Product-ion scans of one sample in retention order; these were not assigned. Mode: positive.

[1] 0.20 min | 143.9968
{"data": {"84.960": 100,"97.008": 11,"102.970": 16,"120.024": 30,"120.981": 5,"122.019": 46}}

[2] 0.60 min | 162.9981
{"data": {"80.945": 18,"84.960": 78,"100.024": 15,"102.970": 16,"115.970": 5,"116.966": 47,"120.981": 5,"139.982": 100,"140.029": 5}}

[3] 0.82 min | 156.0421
{"data": {"56.965": 20,"72.937": 63,"73.938": 9,"74.097": 21,"74.938": 9,"90.948": 21,"91.948": 3,"97.991": 3,"112.053": 4,"113.964": 61,"114.966": 11,"115.964": 19,"130.063": 11,"131.974": 34,"132.958": 3,"132.976": 9,"133.974": 8,"156.042": 100}}

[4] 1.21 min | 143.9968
{"data": {"78.997": 4,"84.960": 100,"97.008": 14,"102.970": 19,"120.024": 38,"120.981": 6,"122.019": 45}}

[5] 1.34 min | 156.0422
{"data": {"56.965": 18,"72.937": 55,"73.938": 4,"74.097": 17,"74.938": 9,"90.948": 20,"97.991": 3,"108.958": 3,"113.964": 66,"114.966": 11,"115.964": 25,"116.002": 4,"130.063": 15,"131.974": 31,"132.976": 8,"133.974": 3,"134.012": 2,"156.042": 100}}

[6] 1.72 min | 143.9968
{"data": {"78.997": 4,"84.960": 100,"97.008": 14,"102.970": 18,"120.024": 36,"120.981": 6,"122.019": 48}}

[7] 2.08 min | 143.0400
{"data": {"60.958": 3,"78.997": 5,"84.960": 70,"97.008": 26,"102.013": 6,"102.970": 11,"120.024": 100,"120.981": 3}}

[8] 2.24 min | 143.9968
{"data": {"60.958": 3,"60.987": 3,"78.997": 7,"84.960": 100,"97.008": 21,"102.013": 5,"102.970": 21,"104.009": 3,"120.023": 65,"120.981": 6,"121.027": 3,"122.019": 79}}

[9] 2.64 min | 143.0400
{"data": {"60.958": 6,"60.987": 4,"78.997": 8,"79.018": 5,"84.960": 49,"97.008": 25,"102.013": 7,"102.970": 8,"120.024": 100}}

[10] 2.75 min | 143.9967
{"data": {"56.965": 5,"60.958": 4,"60.987": 3,"78.997": 7,"79.018": 5,"84.960": 93,"88.023": 6,"97.008": 31,"102.013": 5,"102.970": 17,"120.024": 69,"120.980": 5,"121.966": 4,"122.019": 100}}

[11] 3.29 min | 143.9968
{"data": {"60.958": 6,"70.013": 4,"78.997": 7,"79.018": 18,"84.960": 81,"88.023": 8,"97.008": 30,"102.013": 6,"102.970": 14,"120.023": 71,"120.981": 4,"121.027": 3,"121.966": 5,"122.019": 100}}

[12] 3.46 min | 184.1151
{"data": {"53.996": 3,"60.958": 35,"61.011": 5,"77.005": 5,"79.021": 5,"81.070": 23,"84.960": 100,"93.037": 6,"95.011": 4,"95.016": 29,"101.950": 19,"101.984": 6,"102.971": 20,"143.997": 6,"161.100": 20}}

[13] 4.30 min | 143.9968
{"data": {"60.958": 9,"70.013": 7,"78.997": 5,"79.018": 30,"84.960": 43,"88.023": 17,"97.008": 20,"102.970": 10,"120.024": 48,"121.967": 6,"122.019": 100}}

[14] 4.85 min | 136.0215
{"data": {"53.998": 2,"54.891": 3,"73.933": 2,"91.054": 5,"107.086": 3,"109.076": 5,"118.065": 4,"136.021": 100}}

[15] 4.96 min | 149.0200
{"data": {"65.039": 3,"121.028": 26,"130.029": 7,"139.175": 2,"149.023": 100}}

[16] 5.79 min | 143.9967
{"data": {"56.965": 8,"60.958": 15,"62.929": 18,"70.013": 16,"79.018": 92,"84.960": 38,"88.023": 34,"97.008": 14,"102.970": 9,"103.955": 8,"120.024": 19,"120.965": 7,"121.966": 100,"122.019": 91}}

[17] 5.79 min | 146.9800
{"data": {"64.928": 23,"64.955": 3,"105.954": 10,"123.964": 100,"124.015": 29}}

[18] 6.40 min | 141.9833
{"data": {"56.943": 4,"56.965": 12,"58.961": 11,"59.931": 23,"60.958": 22,"70.013": 11,"72.937": 22,"75.100": 5,"79.018": 73,"88.023": 24,"90.948": 5,"100.024": 4,"100.957": 4,"113.964": 14,"116.972": 4,"118.967": 100,"120.024": 11}}

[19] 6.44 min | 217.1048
{"data": {"59.025": 5,"63.911": 5,"74.000": 5,"95.028": 5,"135.926": 8,"144.051": 5,"151.938": 12,"153.936": 10,"169.089": 6,"217.105": 100}}

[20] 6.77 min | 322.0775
{"data": {"281.051": 12,"283.031": 20,"299.061": 100,"300.061": 20}}

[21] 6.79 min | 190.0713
{"data": {"121.028": 5,"149.023": 100,"149.045": 10,"150.027": 6,"151.024": 3,"167.055": 29,"169.035": 11}}

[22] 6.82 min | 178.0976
{"data": {"56.943": 3,"56.965": 100,"72.937": 13,"90.948": 6,"97.991": 45,"113.964": 18,"116.002": 25,"116.972": 39,"131.974": 6,"134.012": 10,"138.959": 3,"139.988": 11,"140.068": 3,"148.962": 8,"156.969": 8}}

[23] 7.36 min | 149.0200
{"data": {"65.039": 5,"103.991": 4,"107.061": 5,"121.028": 28,"149.023": 100}}

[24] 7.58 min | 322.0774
{"data": {"267.000": 3,"281.052": 14,"283.031": 15,"299.061": 100,"300.062": 11}}

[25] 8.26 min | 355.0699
{"data": {"61.011": 9,"62.990": 3,"73.047": 44,"75.026": 9,"77.005": 5,"79.021": 11,"81.000": 3,"91.057": 100,"93.037": 13,"95.016": 17,"117.073": 10,"131.089": 8,"268.978": 11,"285.009": 56,"286.009": 7,"303.019": 5,"355.070": 35}}

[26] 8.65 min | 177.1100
{"data": {"85.092": 5,"88.022": 13,"94.899": 5,"95.061": 5,"111.969": 8,"119.049": 12,"135.927": 10,"136.087": 21,"153.937": 24,"153.980": 8,"177.113": 100}}

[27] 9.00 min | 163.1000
{"data": {"71.929": 5,"72.937": 33,"90.948": 14,"113.964": 100,"122.071": 6,"131.974": 42,"154.990": 5,"163.098": 74}}

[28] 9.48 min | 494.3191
{"data": {"57.070": 20,"232.198": 3,"253.042": 57,"309.104": 65,"310.110": 5,"365.168": 100,"366.171": 7,"421.230": 35}}

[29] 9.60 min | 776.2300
{"data": {"73.047": 37,"91.057": 100,"149.045": 13,"167.055": 30,"223.063": 26,"225.042": 24,"268.978": 6,"281.050": 11,"285.009": 56,"297.082": 7,"299.061": 77,"300.062": 7,"355.070": 74,"356.070": 8,"359.028": 45,"371.100": 17,"373.078": 8,"429.089": 14}}

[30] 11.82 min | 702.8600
{"data": {"70.080": 4,"83.116": 6,"90.977": 45,"158.964": 50,"226.951": 100,"286.302": 5,"340.716": 6,"353.777": 5,"407.448": 6,"552.754": 6}}

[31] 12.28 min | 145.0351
{"data": {"62.929": 5,"84.960": 17,"97.008": 9,"121.966": 22,"122.019": 100}}

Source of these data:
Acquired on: Q Exactive
Study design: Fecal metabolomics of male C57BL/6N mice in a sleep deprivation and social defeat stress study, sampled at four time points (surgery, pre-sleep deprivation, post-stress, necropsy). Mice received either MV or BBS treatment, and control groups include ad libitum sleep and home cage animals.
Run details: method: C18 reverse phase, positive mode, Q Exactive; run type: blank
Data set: ONR Primary - Stool
Repository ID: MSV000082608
